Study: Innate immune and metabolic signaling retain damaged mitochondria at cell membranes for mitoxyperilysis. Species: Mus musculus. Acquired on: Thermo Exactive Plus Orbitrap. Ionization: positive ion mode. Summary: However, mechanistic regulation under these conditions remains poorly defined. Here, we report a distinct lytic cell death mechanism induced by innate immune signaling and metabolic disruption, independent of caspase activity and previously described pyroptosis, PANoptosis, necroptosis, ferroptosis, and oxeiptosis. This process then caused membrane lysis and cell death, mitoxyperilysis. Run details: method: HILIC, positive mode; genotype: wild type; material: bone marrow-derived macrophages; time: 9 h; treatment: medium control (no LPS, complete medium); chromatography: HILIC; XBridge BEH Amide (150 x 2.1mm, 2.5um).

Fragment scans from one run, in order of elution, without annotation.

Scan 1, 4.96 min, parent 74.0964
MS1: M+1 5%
74.0964 100

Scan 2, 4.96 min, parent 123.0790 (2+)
82.0526 100
123.0803 12

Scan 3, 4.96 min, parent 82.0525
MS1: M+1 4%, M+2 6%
54.0341 36
55.0375 79
67.0292 8
69.9883 4
82.0526 100

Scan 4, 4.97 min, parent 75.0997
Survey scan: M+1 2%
75.0554 1
75.0998 100

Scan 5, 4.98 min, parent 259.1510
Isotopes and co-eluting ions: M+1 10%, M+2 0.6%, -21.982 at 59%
259.1513 100

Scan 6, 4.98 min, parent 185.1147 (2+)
58.0654 11
59.0494 6
70.0652 13
72.0808 72
74.0963 6
81.0699 5
86.0964 5
98.0964 15
112.0757 5
114.0915 53
123.1167 7
124.1122 4
126.1277 6
140.1072 11
141.1387 12
142.1228 13
168.1383 16
185.1149 100

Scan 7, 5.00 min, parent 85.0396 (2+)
68.0496 1
85.0397 100

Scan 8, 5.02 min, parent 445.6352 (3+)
119.0857 17
123.1169 65
143.0942 21
184.1333 66
184.1697 58
202.1075 100
227.1391 14
234.1775 19
245.1494 27
284.1853 44
284.6829 85
285.1823 41
327.2274 19
334.7272 43
385.2697 16
485.2859 29
528.3282 17
585.3743 36

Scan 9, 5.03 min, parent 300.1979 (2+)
57.0702 5
58.0654 6
62.0603 19
81.0699 20
84.0808 9
99.0441 6
102.0914 100
115.0391 8
123.1168 65
143.0943 6
145.0496 7
159.0653 17
193.1386 47
202.1074 45
216.1230 54
302.1959 23
324.2166 11
416.2273 8

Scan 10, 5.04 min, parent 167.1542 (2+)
70.0652 3
96.0808 2
112.1121 4
122.0965 20
124.1122 8
125.0822 72
125.1074 4
139.1231 2
150.1278 2
167.1543 100

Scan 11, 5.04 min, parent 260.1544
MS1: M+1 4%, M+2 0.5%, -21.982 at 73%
260.1548 100

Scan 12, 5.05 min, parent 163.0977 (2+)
54.0342 100
55.0546 6
57.0702 16
81.0448 73
82.0526 5
89.0597 15
107.0704 3
122.0473 4
122.0713 58
136.0872 5
140.0820 4
163.0979 27

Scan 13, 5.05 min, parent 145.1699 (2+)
57.0702 4
58.0654 57
62.9293 5
72.0808 5
89.0597 4
100.1121 100
121.9662 35
145.1700 16

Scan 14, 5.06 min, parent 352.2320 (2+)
55.0546 27
57.0702 29
59.0495 29
81.0699 40
84.0808 36
85.0648 36
95.0856 26
97.0648 63
99.0440 29
113.0597 100
123.1169 55
127.0727 28
143.0942 58
143.5960 34
184.6350 28
202.1075 78
203.1110 29
285.1833 28

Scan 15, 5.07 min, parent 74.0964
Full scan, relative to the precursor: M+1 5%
74.0965 100

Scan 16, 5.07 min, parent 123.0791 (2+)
82.0526 100
123.0803 17

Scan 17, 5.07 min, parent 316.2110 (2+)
62.0603 7
81.0699 5
84.0808 2
102.0914 100
115.0390 4
123.1169 26
128.1071 4
216.1231 2
316.2114 13

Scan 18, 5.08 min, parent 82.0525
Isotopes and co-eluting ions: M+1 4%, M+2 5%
54.0341 16
55.0375 64
67.0292 8
77.0106 9
82.0526 100

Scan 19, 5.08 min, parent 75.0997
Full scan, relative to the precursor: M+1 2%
75.0553 1
75.0998 100

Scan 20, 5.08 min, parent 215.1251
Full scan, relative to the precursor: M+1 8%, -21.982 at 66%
123.0804 1
215.1254 100

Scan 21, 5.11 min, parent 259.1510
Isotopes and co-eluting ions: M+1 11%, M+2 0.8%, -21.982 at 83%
259.1514 100

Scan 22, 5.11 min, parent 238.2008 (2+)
57.0338 6
59.0494 100
60.0528 31
100.0393 7
103.0754 7
104.0787 3
117.0910 4
167.1548 5
182.0923 4

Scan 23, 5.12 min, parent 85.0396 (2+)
85.0397 100
85.0760 2

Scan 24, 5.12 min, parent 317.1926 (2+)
62.0603 9
81.0699 5
82.0733 3
84.0808 2
102.0914 100
103.0947 45
115.0390 5
123.1168 17
124.1202 22
128.1070 3
129.1103 3
317.1920 77

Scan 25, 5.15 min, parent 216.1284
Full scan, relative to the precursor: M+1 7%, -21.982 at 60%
74.0599 1
216.1287 100

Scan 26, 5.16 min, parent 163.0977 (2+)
54.0342 100
55.0546 4
57.0702 10
81.0448 70
82.0526 5
89.0597 9
122.0713 57
123.0792 3
136.0871 2
140.0818 5
163.0979 25

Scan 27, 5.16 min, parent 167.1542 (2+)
70.0652 3
96.0807 3
98.0964 1
107.0855 1
109.0648 1
112.1121 3
121.1013 1
122.0964 20
124.1121 8
125.0822 37
125.1074 4
126.1278 1
138.1150 1
139.1230 2
150.1277 1
167.1543 100

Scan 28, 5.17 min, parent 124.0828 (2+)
82.0525 30
83.0240 60
83.0560 55
83.0604 100

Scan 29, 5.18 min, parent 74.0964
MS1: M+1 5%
74.0964 100

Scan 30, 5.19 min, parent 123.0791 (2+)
67.0544 3
81.0699 5
82.0526 10
91.6227 1
95.0856 3
123.0804 100

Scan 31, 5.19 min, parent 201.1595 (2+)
56.0498 3
58.0654 7
74.0600 100
102.0550 2
112.0757 21
123.1168 15
138.1277 9
156.1383 4
168.1383 6
201.1597 81

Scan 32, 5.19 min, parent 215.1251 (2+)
56.0498 3
58.0654 8
74.0600 100
84.0808 5
123.0804 2
123.1168 10
126.0914 13
138.1278 6
156.1383 5
182.1540 5
215.1253 19

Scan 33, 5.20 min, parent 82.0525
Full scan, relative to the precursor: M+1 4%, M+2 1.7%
54.0342 51
55.0375 100
55.9742 51
77.9054 52
82.0526 97

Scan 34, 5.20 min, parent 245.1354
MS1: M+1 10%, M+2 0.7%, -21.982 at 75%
245.1357 100

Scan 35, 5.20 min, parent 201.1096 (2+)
56.0498 3
58.0654 7
74.0600 100
102.0550 3
112.0757 20
123.1168 16
138.1278 8
156.1383 4
168.1383 7
201.1097 42

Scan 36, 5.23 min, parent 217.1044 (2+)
217.1046 100

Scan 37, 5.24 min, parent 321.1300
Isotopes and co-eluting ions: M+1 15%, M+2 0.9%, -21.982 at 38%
187.0579 2
321.1304 100

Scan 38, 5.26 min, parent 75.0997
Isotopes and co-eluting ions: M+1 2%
75.0998 100

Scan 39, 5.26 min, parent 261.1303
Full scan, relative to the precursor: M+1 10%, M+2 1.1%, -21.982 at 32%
261.1305 100

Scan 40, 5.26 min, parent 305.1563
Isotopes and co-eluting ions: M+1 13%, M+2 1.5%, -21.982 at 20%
305.1565 100

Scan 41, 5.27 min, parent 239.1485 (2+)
89.0597 100
127.0728 3
133.0860 16

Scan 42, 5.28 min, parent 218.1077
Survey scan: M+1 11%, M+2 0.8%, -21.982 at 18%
78.9589 1
218.1080 100

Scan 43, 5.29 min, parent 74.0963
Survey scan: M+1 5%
74.0964 100

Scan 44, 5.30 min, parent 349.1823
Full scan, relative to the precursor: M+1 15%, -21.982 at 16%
349.1826 100

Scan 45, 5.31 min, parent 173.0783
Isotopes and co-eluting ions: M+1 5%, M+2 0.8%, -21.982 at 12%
58.0654 2
86.0964 1
100.1121 2
128.1434 2
173.0785 100

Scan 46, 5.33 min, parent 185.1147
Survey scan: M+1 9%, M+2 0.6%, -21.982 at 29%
62.9320 1
68.0871 1
72.0807 1
132.1194 1
185.1149 100

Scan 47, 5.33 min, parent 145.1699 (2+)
58.0654 57
62.9292 8
72.0808 6
86.0600 2
100.1121 100
103.9554 3
121.9662 52
145.1700 19

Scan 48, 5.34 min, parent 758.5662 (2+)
60.0810 3
86.0964 12
124.9998 5
184.0732 100

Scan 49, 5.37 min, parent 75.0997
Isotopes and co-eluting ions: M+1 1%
75.0998 100

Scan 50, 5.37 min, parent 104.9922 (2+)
51.5259 40
60.0447 48
60.0811 74
62.9293 100
64.0184 44
67.6710 37
72.4632 40
78.0338 50
79.0544 45
79.7828 40
84.2133 45
84.8143 41
85.8830 36
91.3191 38
95.0493 46
97.2050 36
98.6680 38
115.3398 48

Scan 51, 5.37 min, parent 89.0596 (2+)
53.2120 2
55.0545 4
55.2615 2
59.5014 2
59.7922 2
61.2468 2
68.3420 2
71.0687 10
72.0445 25
72.0808 49
75.3695 2
89.0597 100
91.6229 24
94.3985 2
96.7610 2

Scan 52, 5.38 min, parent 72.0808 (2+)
55.0546 10
57.0576 3
72.0808 100

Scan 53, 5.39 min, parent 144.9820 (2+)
58.0654 58
62.9292 7
72.0808 5
100.1121 100
103.9555 2
121.9662 52

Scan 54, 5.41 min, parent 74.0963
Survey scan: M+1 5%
74.0964 100

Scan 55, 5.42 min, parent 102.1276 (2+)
53.0025 1
56.0498 2
57.0702 17
58.0654 4
58.0735 1
59.0606 1
59.0733 1
60.0446 1
60.0559 1
60.0640 1
60.0810 1
72.0808 1
74.0237 10
74.0600 5
74.0964 8
84.0444 2
85.0283 1
102.1277 100

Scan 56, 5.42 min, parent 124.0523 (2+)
80.0495 25
81.0528 100
83.0604 9
96.0444 6
97.0478 23
107.0321 7

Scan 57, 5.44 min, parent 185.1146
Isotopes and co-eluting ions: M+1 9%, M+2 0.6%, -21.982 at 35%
72.0809 2
79.0084 1
92.1285 1
119.0198 1
138.0013 1
185.1149 100

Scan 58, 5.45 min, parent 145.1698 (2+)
58.0654 54
62.9292 8
72.0808 5
100.1120 100
103.9555 3
121.9661 53
145.1699 17

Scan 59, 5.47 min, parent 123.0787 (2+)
78.0338 9
80.0494 100
96.0443 24
106.0287 8

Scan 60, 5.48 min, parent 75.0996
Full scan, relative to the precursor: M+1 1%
75.0998 100
